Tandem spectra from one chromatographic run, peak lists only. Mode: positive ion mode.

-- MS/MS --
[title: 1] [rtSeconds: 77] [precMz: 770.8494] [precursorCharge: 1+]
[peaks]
#1 702.563=72
#2 634.621=100
#3 566.693=27
#4 498.690=28
#5 430.781=12

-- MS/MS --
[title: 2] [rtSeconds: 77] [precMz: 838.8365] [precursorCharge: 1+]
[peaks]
#1 770.482=39
#2 702.647=100
#3 634.634=19
#4 566.639=24
#5 430.808=9

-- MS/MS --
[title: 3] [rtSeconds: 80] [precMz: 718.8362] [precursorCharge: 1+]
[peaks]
#1 650.594=31
#2 582.654=100
#3 566.706=6
#4 514.659=11
#5 446.729=47
#6 430.697=4
#7 378.813=4

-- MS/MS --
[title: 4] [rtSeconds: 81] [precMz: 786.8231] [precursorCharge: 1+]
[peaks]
#1 718.519=62
#2 702.600=12
#3 650.588=100
#4 634.874=5
#5 582.672=27
#6 566.870=5
#7 514.616=30

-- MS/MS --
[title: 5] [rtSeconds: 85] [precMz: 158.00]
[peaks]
#1 116.848=100
#2 106.875=29

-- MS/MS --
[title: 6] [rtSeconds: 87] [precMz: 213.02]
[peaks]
#1 203.820=19
#2 196.210=12
#3 194.999=70
#4 194.094=7
#5 185.080=6
#6 177.090=10
#7 172.009=17
#8 171.165=15
#9 169.998=6
#10 166.999=100
#11 163.068=7
#12 151.042=6
#13 118.904=13
#14 93.890=11
#15 88.004=16

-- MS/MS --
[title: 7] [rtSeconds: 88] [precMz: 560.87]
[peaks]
#1 551.277=6
#2 544.093=8
#3 543.091=16
#4 542.496=23
#5 520.564=4
#6 514.865=30
#7 492.680=57
#8 437.148=4
#9 424.784=100
#10 414.909=7
#11 356.873=21
#12 346.403=5
#13 289.073=8

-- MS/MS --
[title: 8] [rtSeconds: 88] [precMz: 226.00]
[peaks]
#1 216.949=5
#2 208.894=5
#3 207.940=100
#4 207.059=5
#5 184.933=30
#6 182.001=4
#7 166.026=5

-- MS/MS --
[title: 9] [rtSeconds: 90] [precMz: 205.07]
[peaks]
#1 186.970=100
#2 183.975=9
#3 178.177=5
#4 177.025=11
#5 175.111=12
#6 162.993=12
#7 160.925=13
#8 159.062=7
#9 148.175=7
#10 147.109=13
#11 145.007=16
#12 119.992=6
#13 118.118=5
#14 90.939=28
#15 71.944=10

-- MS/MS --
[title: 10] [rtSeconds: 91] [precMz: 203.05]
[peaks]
#1 194.936=8
#2 187.904=8
#3 184.928=100
#4 175.829=10
#5 175.040=11
#6 173.033=15
#7 170.985=8
#8 159.172=12
#9 158.077=11
#10 157.011=12
#11 149.920=6
#12 143.076=13
#13 138.825=4
#14 135.981=4
#15 134.933=5
#16 133.868=7
#17 131.908=9
#18 129.958=10
#19 115.959=31
#20 103.013=5
#21 99.039=9
#22 85.962=16

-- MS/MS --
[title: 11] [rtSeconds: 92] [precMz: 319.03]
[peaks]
#1 310.329=8
#2 309.689=30
#3 300.993=100
#4 300.212=12
#5 290.798=7
#6 274.162=5
#7 273.021=31
#8 250.902=11
#9 247.158=15
#10 245.057=76
#11 229.156=36
#12 228.219=51
#13 225.095=16
#14 221.258=5
#15 203.039=22
#16 186.902=4

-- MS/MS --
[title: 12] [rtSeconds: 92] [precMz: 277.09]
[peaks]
#1 268.338=38
#2 267.012=5
#3 258.875=100
#4 258.183=14
#5 256.984=5
#6 251.160=6
#7 248.956=32
#8 246.108=8
#9 235.905=18
#10 235.065=83
#11 232.803=6
#12 230.966=54
#13 230.238=11
#14 220.925=7
#15 208.899=11
#16 204.929=6
#17 201.228=6
#18 199.997=14
#19 195.142=6
#20 184.950=29
#21 166.899=5
#22 114.843=41

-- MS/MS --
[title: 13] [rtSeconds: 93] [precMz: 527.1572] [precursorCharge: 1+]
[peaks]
#1 510.095=17
#2 509.191=81
#3 467.152=10
#4 438.088=15
#5 437.142=100
#6 407.098=6
#7 365.114=37
#8 348.168=5
#9 347.052=28
#10 203.119=5

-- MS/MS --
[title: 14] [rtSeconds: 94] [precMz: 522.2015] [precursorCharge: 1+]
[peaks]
#1 512.923=5
#2 503.801=7
#3 486.701=100
#4 485.958=14
#5 475.985=6
#6 450.746=6
#7 324.893=89

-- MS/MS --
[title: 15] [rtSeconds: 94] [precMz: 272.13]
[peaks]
#1 263.022=100
#2 254.988=77
#3 253.974=6
#4 225.918=14
#5 218.970=7
#6 217.964=4
#7 199.887=7
#8 190.943=20
#9 181.999=7
#10 96.860=6

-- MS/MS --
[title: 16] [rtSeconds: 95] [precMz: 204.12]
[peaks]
#1 144.947=84
#2 144.079=6
#3 84.954=100
#4 59.942=15

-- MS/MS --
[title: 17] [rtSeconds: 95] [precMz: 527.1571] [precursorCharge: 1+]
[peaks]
#1 511.164=18
#2 510.135=100
#3 509.124=56
#4 492.817=4
#5 439.152=8
#6 438.102=59
#7 437.100=51
#8 366.169=12
#9 365.101=16
#10 347.982=20
#11 347.118=18
#12 203.160=5

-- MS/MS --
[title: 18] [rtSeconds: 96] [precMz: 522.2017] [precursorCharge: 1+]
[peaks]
#1 505.737=39
#2 505.086=27
#3 487.656=100
#4 486.937=10
#5 476.966=6
#6 432.792=5
#7 396.691=5
#8 325.967=33
#9 325.172=14

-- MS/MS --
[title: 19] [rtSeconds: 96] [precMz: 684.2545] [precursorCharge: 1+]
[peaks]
#1 667.119=4
#2 666.390=70
#3 665.681=17
#4 648.971=26
#5 637.979=12
#6 637.242=7
#7 630.733=40
#8 630.185=24
#9 626.842=6
#10 612.594=42
#11 554.810=7
#12 487.291=15
#13 486.736=61
#14 485.945=41
#15 479.197=4
#16 344.129=9
#17 324.824=100
#18 270.765=16

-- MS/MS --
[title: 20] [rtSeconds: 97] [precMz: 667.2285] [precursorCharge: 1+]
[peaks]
#1 649.910=9
#2 649.073=5
#3 648.363=7
#4 633.123=19
#5 631.714=54
#6 631.083=9
#7 629.005=5
#8 614.632=23
#9 613.804=100
#10 575.075=14
#11 571.477=10
#12 570.753=22
#13 567.617=5
#14 566.500=6
#15 538.478=10
#16 535.034=12
#17 528.195=6
#18 495.679=10
#19 487.033=15
#20 413.495=16
#21 353.073=5
#22 325.121=23

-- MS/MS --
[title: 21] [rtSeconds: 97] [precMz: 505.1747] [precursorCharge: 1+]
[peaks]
#1 496.932=48
#2 496.019=56
#3 488.290=48
#4 487.344=100
#5 486.660=59
#6 469.191=55
#7 467.147=21
#8 461.150=19
#9 441.207=47
#10 436.897=40
#11 434.319=33
#12 409.155=26
#13 399.115=19
#14 369.143=22
#15 358.084=33
#16 340.073=20
#17 335.013=33
#18 316.925=22
#19 302.227=22
#20 296.887=21
#21 276.230=48
#22 168.051=29

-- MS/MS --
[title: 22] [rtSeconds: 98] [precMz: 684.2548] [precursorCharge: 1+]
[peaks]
#1 677.386=7
#2 667.970=21
#3 667.146=90
#4 666.448=100
#5 665.851=12
#6 650.120=13
#7 649.614=8
#8 648.825=67
#9 648.220=14
#10 638.764=7
#11 631.800=16
#12 613.912=9
#13 585.322=7
#14 557.142=5
#15 527.072=15
#16 504.937=12
#17 487.780=13
#18 487.024=43
#19 486.469=22
#20 485.905=16
#21 325.896=8
#22 324.838=36

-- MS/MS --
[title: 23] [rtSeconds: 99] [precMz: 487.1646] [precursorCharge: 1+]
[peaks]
#1 469.169=9
#2 454.827=5
#3 442.146=9
#4 441.094=9
#5 433.751=5
#6 415.889=5
#7 415.309=8
#8 398.656=4
#9 359.169=5
#10 353.076=14
#11 333.319=5
#12 324.937=100
#13 324.170=6
#14 288.806=4
#15 271.248=14
#16 163.015=6

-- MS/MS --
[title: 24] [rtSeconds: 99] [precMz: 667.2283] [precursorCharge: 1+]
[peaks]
#1 651.061=17
#2 650.101=27
#3 649.222=15
#4 632.615=100
#5 631.949=34
#6 629.992=12
#7 623.001=14
#8 621.840=46
#9 614.731=35
#10 586.233=14
#11 524.068=28
#12 522.528=6
#13 513.299=7
#14 487.588=17
#15 386.110=5
#16 364.975=19
#17 326.126=8
#18 325.177=14
#19 324.210=41
#20 272.111=5

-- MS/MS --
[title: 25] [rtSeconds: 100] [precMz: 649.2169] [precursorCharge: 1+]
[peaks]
#1 632.307=18
#2 631.231=14
#3 630.523=15
#4 613.149=16
#5 559.027=4
#6 549.561=14
#7 540.766=10
#8 518.402=8
#9 499.323=10
#10 486.942=53
#11 483.289=7
#12 431.247=9
#13 403.136=9
#14 373.385=13
#15 368.744=8
#16 328.240=12
#17 325.062=100
#18 316.798=26
#19 288.848=5
#20 288.203=4
#21 271.032=27

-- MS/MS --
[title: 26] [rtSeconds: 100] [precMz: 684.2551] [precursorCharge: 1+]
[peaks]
#1 677.122=66
#2 668.848=9
#3 668.166=19
#4 667.376=6
#5 605.142=17
#6 599.290=6
#7 596.731=7
#8 596.123=13
#9 585.117=5
#10 434.478=7
#11 423.080=10
#12 353.724=13
#13 353.146=100
#14 344.096=11
#15 272.329=8
#16 263.225=5

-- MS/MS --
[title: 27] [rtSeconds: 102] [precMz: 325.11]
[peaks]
#1 288.965=5
#2 271.023=10
#3 269.150=43
#4 268.165=100
#5 212.041=5
#6 162.927=15
#7 144.983=6

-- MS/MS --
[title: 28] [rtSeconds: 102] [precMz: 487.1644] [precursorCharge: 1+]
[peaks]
#1 479.220=35
#2 469.329=23
#3 465.921=22
#4 400.109=10
#5 393.694=18
#6 342.281=16
#7 338.325=24
#8 326.075=100
#9 325.175=89
#10 314.173=16
#11 298.212=11
#12 271.118=14
#13 244.000=6
#14 241.968=11

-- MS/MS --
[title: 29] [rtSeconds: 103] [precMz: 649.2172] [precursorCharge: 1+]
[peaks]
#1 631.433=84
#2 619.284=100
#3 614.826=17
#4 574.561=25
#5 459.083=5
#6 434.005=49
#7 429.228=36
#8 185.037=24

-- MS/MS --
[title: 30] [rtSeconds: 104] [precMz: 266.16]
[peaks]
#1 260.002=9
#2 256.803=7
#3 249.093=98
#4 248.167=68
#5 231.034=10
#6 230.166=7
#7 223.181=9
#8 222.080=7
#9 221.056=13
#10 207.953=10
#11 206.145=14
#12 201.113=7
#13 181.209=17
#14 178.056=17
#15 175.060=100
#16 162.910=7
#17 157.152=15
#18 146.965=71
#19 144.941=34
#20 119.038=21
#21 102.935=42
#22 100.948=73

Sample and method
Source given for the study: sea water
Acquired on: TSQ Vantage (Thermo Scientific)
Sample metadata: method: reverse phase LC, TSQ Vantage SRM, ESI; material: surface seawater; setting: coastal bay, surface water
Project: MetaboLights MTBLS293 - GNPS Metabolites from surface seawater collected in Narragansett Bay
Keywords: sea water
